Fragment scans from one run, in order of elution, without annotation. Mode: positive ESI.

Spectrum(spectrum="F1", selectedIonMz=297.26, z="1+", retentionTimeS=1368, data={109.029: 3, 149.181: 3, 165.142: 5, 217.094: 2, 228.133: 7, 233.228: 7, 236.966: 3, 241.088: 13, 243.196: 3, 251.065: 5, 254.020: 3, 255.256: 5, 255.976: 2, 261.266: 14, 265.191: 2, 269.253: 3, 279.182: 100, 280.197: 9})

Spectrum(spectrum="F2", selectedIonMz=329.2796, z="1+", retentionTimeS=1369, data={113.943: 38, 130.051: 100, 140.029: 5, 156.052: 88, 157.893: 17, 199.990: 30, 227.134: 2, 269.039: 19, 283.188: 3, 284.265: 3, 287.210: 62, 293.223: 2, 311.118: 17, 312.265: 3})

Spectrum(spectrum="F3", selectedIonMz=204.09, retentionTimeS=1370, data={119.938: 3, 125.945: 46, 138.027: 7, 143.986: 3, 148.057: 4, 162.033: 6, 167.982: 28, 176.144: 3, 186.034: 66, 187.091: 4, 188.120: 2, 189.143: 100})

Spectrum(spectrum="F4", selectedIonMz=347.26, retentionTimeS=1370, data={109.027: 3, 110.969: 2, 123.101: 4, 145.112: 3, 149.144: 4, 174.193: 15, 175.052: 3, 191.071: 3, 201.202: 9, 202.218: 6, 214.147: 18, 219.074: 66, 220.100: 10, 267.086: 2, 273.240: 2, 285.042: 3, 287.051: 6, 289.118: 2, 291.123: 2, 301.158: 14, 303.337: 6, 304.091: 4, 306.158: 2, 311.051: 11, 315.104: 4, 319.249: 5, 319.980: 3, 329.164: 100, 330.104: 4})

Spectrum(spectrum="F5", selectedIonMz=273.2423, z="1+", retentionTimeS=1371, data={113.049: 2, 156.904: 3, 160.869: 3, 161.950: 2, 175.176: 3, 177.154: 3, 197.021: 5, 199.009: 8, 201.041: 2, 211.077: 4, 213.149: 6, 214.081: 6, 215.089: 7, 217.169: 2, 227.077: 9, 228.204: 4, 229.128: 6, 230.099: 6, 230.974: 5, 241.159: 3, 244.202: 2, 245.200: 11, 251.221: 2, 255.104: 100, 256.164: 8})

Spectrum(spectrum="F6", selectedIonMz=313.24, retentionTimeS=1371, data={150.096: 2, 175.085: 2, 187.153: 3, 188.171: 4, 196.938: 9, 199.147: 4, 200.176: 3, 211.162: 4, 215.159: 3, 221.121: 5, 223.067: 2, 235.155: 6, 243.084: 3, 249.129: 8, 250.196: 3, 251.157: 4, 253.230: 7, 253.999: 3, 257.177: 4, 266.796: 3, 269.149: 4, 271.074: 9, 277.134: 9, 280.142: 3, 281.078: 10, 285.043: 21, 295.111: 100, 296.168: 8, 298.125: 3})

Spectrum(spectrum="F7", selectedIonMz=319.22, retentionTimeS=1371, data={130.075: 3, 147.180: 5, 150.099: 3, 191.083: 6, 192.205: 2, 205.009: 3, 217.100: 3, 219.234: 2, 226.958: 2, 229.110: 4, 241.253: 4, 243.149: 3, 245.193: 3, 255.287: 7, 257.216: 4, 258.075: 3, 259.118: 9, 260.166: 3, 261.157: 7, 263.098: 6, 265.276: 4, 273.195: 19, 277.342: 9, 283.177: 6, 287.342: 6, 288.095: 2, 289.272: 3, 291.324: 4, 298.113: 2, 301.176: 100, 302.184: 7, 310.081: 5})

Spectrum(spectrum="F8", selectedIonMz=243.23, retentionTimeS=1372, data={97.064: 4, 111.096: 2, 121.000: 2, 123.095: 2, 124.981: 2, 150.162: 2, 151.127: 3, 158.088: 3, 171.021: 2, 173.093: 6, 182.980: 41, 183.888: 3, 185.199: 4, 186.891: 5, 197.084: 2, 198.241: 2, 199.175: 6, 200.085: 4, 201.060: 11, 207.207: 14, 211.083: 9, 212.117: 3, 213.982: 3, 215.018: 13, 225.120: 100, 225.979: 7})

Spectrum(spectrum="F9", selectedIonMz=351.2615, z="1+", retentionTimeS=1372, data={179.985: 22, 181.113: 2, 187.208: 3, 205.204: 2, 222.135: 47, 223.155: 3, 264.993: 4, 291.092: 5, 293.199: 2, 295.237: 5, 305.231: 7, 309.269: 100, 310.014: 3, 315.119: 10, 333.131: 53, 334.159: 10})

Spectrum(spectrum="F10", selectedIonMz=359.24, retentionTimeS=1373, data={148.950: 3, 183.139: 3, 186.047: 3, 189.135: 3, 203.088: 3, 231.122: 8, 234.000: 6, 236.179: 8, 251.269: 3, 261.189: 2, 272.301: 3, 273.311: 2, 277.137: 5, 278.178: 6, 281.349: 4, 289.101: 5, 290.064: 3, 295.000: 3, 297.305: 2, 298.936: 13, 300.815: 5, 302.227: 3, 302.977: 6, 313.103: 16, 314.100: 5, 315.032: 11, 316.167: 3, 318.233: 7, 323.115: 14, 324.308: 5, 327.060: 14, 331.211: 3, 341.172: 100, 342.233: 5, 343.372: 2, 344.403: 3})

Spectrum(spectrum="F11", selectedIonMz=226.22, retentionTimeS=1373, data={96.882: 25, 100.050: 9, 130.074: 100, 156.051: 68, 166.173: 4, 179.954: 2, 183.942: 4, 184.912: 3, 194.110: 4, 198.194: 7, 208.003: 38, 208.969: 3, 211.245: 3, 212.824: 2})

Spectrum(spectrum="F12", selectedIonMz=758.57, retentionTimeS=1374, data={249.049: 7, 281.041: 6, 314.212: 42, 314.883: 8, 381.956: 26, 436.242: 41, 474.025: 7, 494.533: 12, 505.143: 16, 612.308: 6, 630.998: 28, 677.280: 9, 678.993: 31, 686.546: 23, 696.199: 34, 698.418: 23, 701.136: 18, 708.747: 16, 712.198: 8, 720.173: 17, 722.465: 36, 739.999: 100, 740.548: 27})

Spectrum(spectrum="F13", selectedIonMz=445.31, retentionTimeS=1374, data={251.302: 5, 273.261: 4, 293.745: 4, 299.046: 4, 300.332: 4, 315.071: 5, 317.208: 17, 320.853: 7, 327.018: 10, 341.098: 4, 344.367: 10, 355.015: 5, 357.194: 5, 363.168: 6, 365.143: 4, 371.331: 4, 381.394: 6, 383.430: 10, 385.400: 9, 387.258: 16, 389.130: 4, 395.191: 4, 399.093: 7, 400.018: 8, 401.045: 9, 402.236: 5, 403.954: 4, 409.271: 26, 410.208: 3, 413.927: 11, 414.782: 7, 417.245: 5, 421.221: 5, 427.099: 100, 427.886: 18, 430.059: 6})

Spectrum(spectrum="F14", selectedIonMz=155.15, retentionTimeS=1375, data={72.907: 100, 94.952: 7, 95.921: 4, 97.134: 4, 108.993: 6, 110.984: 3, 111.904: 3, 113.068: 4, 113.904: 23, 137.004: 25, 138.021: 4})

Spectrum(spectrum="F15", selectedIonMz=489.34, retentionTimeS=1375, data={245.120: 7, 277.109: 5, 286.056: 4, 297.176: 4, 313.035: 4, 361.151: 6, 390.830: 8, 397.236: 8, 407.141: 4, 410.378: 7, 412.138: 6, 415.355: 4, 428.339: 4, 428.951: 16, 430.274: 7, 435.950: 5, 439.172: 4, 443.185: 22, 444.095: 14, 445.231: 8, 446.329: 5, 447.096: 8, 453.073: 9, 471.058: 100, 472.103: 31, 480.839: 10})

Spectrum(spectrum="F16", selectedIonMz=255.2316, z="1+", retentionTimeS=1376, data={108.928: 2, 128.978: 3, 130.043: 45, 143.021: 4, 156.042: 5, 157.073: 5, 171.063: 6, 181.119: 2, 185.221: 4, 195.144: 2, 211.064: 2, 213.240: 2, 219.187: 23, 237.093: 100, 238.145: 3})

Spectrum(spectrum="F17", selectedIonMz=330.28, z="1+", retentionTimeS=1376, data={113.969: 42, 115.025: 21, 130.075: 95, 131.062: 64, 156.021: 72, 157.031: 72, 158.052: 9, 158.835: 10, 175.951: 5, 189.216: 5, 199.930: 17, 200.844: 23, 202.191: 7, 206.138: 4, 209.232: 3, 213.833: 5, 232.097: 3, 244.213: 4, 245.119: 3, 260.199: 4, 269.223: 5, 270.089: 40, 271.274: 4, 272.073: 4, 274.115: 5, 284.208: 14, 285.346: 6, 286.162: 9, 287.257: 14, 288.225: 100, 294.315: 12, 298.258: 3, 302.035: 3, 303.248: 3, 312.135: 56, 313.103: 27})

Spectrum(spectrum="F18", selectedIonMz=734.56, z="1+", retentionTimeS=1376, data={276.077: 16, 319.119: 13, 370.014: 21, 429.083: 3, 447.293: 5, 454.003: 18, 486.368: 15, 527.789: 9, 552.245: 26, 575.619: 17, 606.274: 10, 607.332: 22, 608.043: 27, 628.888: 7, 636.667: 2, 637.228: 28, 642.500: 2, 648.204: 12, 652.326: 51, 653.137: 35, 692.782: 13, 712.926: 41, 713.744: 20, 714.284: 11, 716.705: 100})

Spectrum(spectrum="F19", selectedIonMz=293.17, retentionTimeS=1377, data={84.986: 2, 123.066: 3, 127.132: 4, 145.157: 3, 148.944: 54, 152.157: 3, 164.990: 2, 167.089: 28, 177.139: 3, 180.152: 3, 193.248: 3, 197.125: 8, 207.068: 3, 209.050: 9, 211.179: 3, 219.218: 32, 220.174: 32, 220.937: 2, 222.273: 2, 229.153: 6, 233.075: 9, 237.122: 20, 247.278: 24, 248.216: 3, 249.220: 14, 251.238: 9, 251.765: 2, 257.173: 6, 261.187: 4, 263.252: 4, 265.175: 10, 275.095: 100, 276.200: 13, 278.244: 3})

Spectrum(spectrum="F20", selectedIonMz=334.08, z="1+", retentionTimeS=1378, data={271.118: 19, 272.197: 23, 273.200: 11, 274.102: 10, 275.268: 13, 288.053: 24, 289.213: 17, 290.248: 15, 305.105: 13, 306.074: 38, 315.193: 65, 316.160: 100})

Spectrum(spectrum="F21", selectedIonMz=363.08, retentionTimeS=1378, data={148.907: 4, 161.089: 6, 175.118: 7, 197.042: 5, 199.183: 3, 215.152: 3, 217.131: 19, 218.025: 7, 220.893: 3, 230.241: 13, 235.074: 41, 248.293: 5, 251.200: 3, 252.956: 8, 255.026: 5, 267.311: 4, 278.973: 4, 288.187: 3, 298.263: 5, 301.154: 9, 303.187: 9, 304.115: 3, 305.193: 10, 307.103: 4, 313.366: 3, 316.192: 4, 317.167: 7, 318.114: 9, 327.131: 9, 331.201: 10, 334.122: 7, 335.002: 10, 344.233: 34, 345.079: 100, 346.160: 15, 348.121: 4})

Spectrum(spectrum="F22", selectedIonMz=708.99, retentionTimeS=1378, data={322.284: 54, 333.167: 18, 351.309: 32, 373.116: 20, 390.128: 16, 420.201: 15, 425.477: 79, 441.675: 25, 451.244: 28, 522.501: 39, 531.262: 48, 563.359: 17, 565.617: 27, 587.063: 78, 593.042: 58, 595.392: 36, 603.030: 19, 611.096: 25, 625.335: 22, 627.225: 42, 628.833: 26, 629.584: 55, 637.081: 19, 647.128: 58, 651.289: 19, 651.796: 67, 654.708: 16, 655.288: 17, 661.412: 22, 665.289: 24, 672.879: 23, 677.510: 28, 690.031: 99, 691.244: 100, 691.769: 78, 692.453: 85})

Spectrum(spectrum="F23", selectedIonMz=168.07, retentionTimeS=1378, data={95.964: 2, 97.945: 10, 108.071: 9, 109.059: 10, 121.883: 9, 123.992: 22, 125.043: 5, 125.931: 100, 126.951: 9, 138.037: 31, 139.067: 4, 139.975: 18, 150.007: 51, 151.070: 8})

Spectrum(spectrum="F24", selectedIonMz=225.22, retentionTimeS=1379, data={68.930: 4, 81.067: 5, 82.963: 14, 94.947: 16, 97.051: 11, 108.946: 12, 111.025: 11, 123.071: 16, 124.969: 9, 128.882: 3, 137.023: 7, 143.127: 4, 147.023: 5, 149.103: 2, 151.173: 9, 154.908: 2, 166.011: 3, 169.006: 3, 179.113: 4, 181.002: 3, 183.057: 8, 183.980: 8, 189.093: 15, 197.217: 5, 207.088: 100, 208.055: 5, 210.038: 6})

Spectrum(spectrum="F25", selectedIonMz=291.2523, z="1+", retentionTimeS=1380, data={89.003: 20, 133.007: 26, 137.891: 3, 150.932: 100, 155.016: 3, 174.082: 4, 175.090: 5, 177.023: 5, 178.973: 2, 184.926: 4, 189.090: 2, 194.180: 3, 199.231: 4, 203.246: 6, 217.255: 8, 221.933: 2, 222.993: 2, 228.013: 2, 229.135: 18, 231.123: 4, 232.296: 4, 233.148: 5, 235.109: 7, 245.145: 12, 245.942: 4, 247.113: 4, 247.999: 6, 249.168: 31, 255.037: 9, 259.122: 5, 261.325: 5, 261.970: 4, 263.167: 10, 264.077: 7, 273.164: 89, 274.198: 14})

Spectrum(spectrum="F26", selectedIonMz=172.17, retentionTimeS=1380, data={85.011: 3, 88.912: 16, 90.008: 7, 112.067: 5, 112.852: 2, 116.119: 35, 126.134: 4, 130.057: 100, 131.032: 10, 142.146: 2, 144.092: 3, 153.987: 22})

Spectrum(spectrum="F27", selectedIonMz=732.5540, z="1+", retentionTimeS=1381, data={402.197: 8, 405.949: 6, 414.192: 7, 456.244: 17, 460.076: 9, 496.333: 2, 503.051: 6, 548.705: 10, 595.854: 19, 606.583: 2, 607.583: 2, 625.959: 9, 640.164: 18, 670.943: 35, 678.333: 3, 688.621: 13, 696.701: 15, 697.368: 5, 713.083: 2, 713.837: 10, 714.532: 44, 715.553: 15, 732.559: 100})

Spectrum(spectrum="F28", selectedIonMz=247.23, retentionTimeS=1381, data={85.047: 4, 88.905: 32, 95.958: 3, 106.901: 100, 108.914: 2, 124.005: 15, 135.055: 5, 173.200: 4, 174.971: 5, 178.936: 4, 185.051: 11, 186.861: 6, 188.146: 3, 189.065: 2, 190.992: 4, 201.047: 10, 201.972: 3, 203.246: 8, 204.020: 5, 205.168: 8, 205.817: 4, 211.080: 4, 214.976: 3, 219.144: 13, 220.083: 5, 229.187: 78, 230.085: 19, 232.120: 3, 233.084: 2})

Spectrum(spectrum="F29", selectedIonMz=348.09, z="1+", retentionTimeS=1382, data={121.074: 6, 135.144: 4, 136.077: 2, 147.068: 7, 148.130: 3, 161.052: 6, 162.210: 2, 174.067: 17, 191.004: 4, 200.996: 6, 202.062: 11, 203.065: 5, 205.165: 2, 214.176: 25, 219.124: 68, 220.115: 100, 221.164: 10, 272.031: 2, 287.120: 4, 302.126: 3, 303.107: 6, 312.251: 2, 319.117: 4, 329.122: 24, 330.169: 20, 331.071: 4})

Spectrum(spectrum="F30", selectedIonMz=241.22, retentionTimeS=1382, data={79.001: 2, 80.912: 30, 82.904: 2, 93.058: 6, 94.970: 25, 97.033: 9, 106.990: 12, 109.014: 52, 111.031: 3, 121.027: 7, 123.014: 43, 124.064: 3, 125.146: 3, 135.043: 30, 136.951: 4, 139.018: 4, 141.042: 4, 157.198: 2, 161.117: 4, 163.059: 13, 165.056: 3, 167.039: 6, 171.016: 3, 172.897: 3, 181.036: 5, 184.894: 6, 195.066: 24, 197.102: 12, 198.978: 12, 200.075: 5, 205.187: 47, 208.979: 4, 213.176: 15, 223.039: 100, 224.203: 10, 226.069: 6})

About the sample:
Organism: Ircinia campana
Acquired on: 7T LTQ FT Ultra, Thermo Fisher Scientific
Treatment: exhalent seawater
Setting: near-shore hard bottom reef
Material: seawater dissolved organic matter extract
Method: reverse phase LC, positive ESI, FT-ICR
Project: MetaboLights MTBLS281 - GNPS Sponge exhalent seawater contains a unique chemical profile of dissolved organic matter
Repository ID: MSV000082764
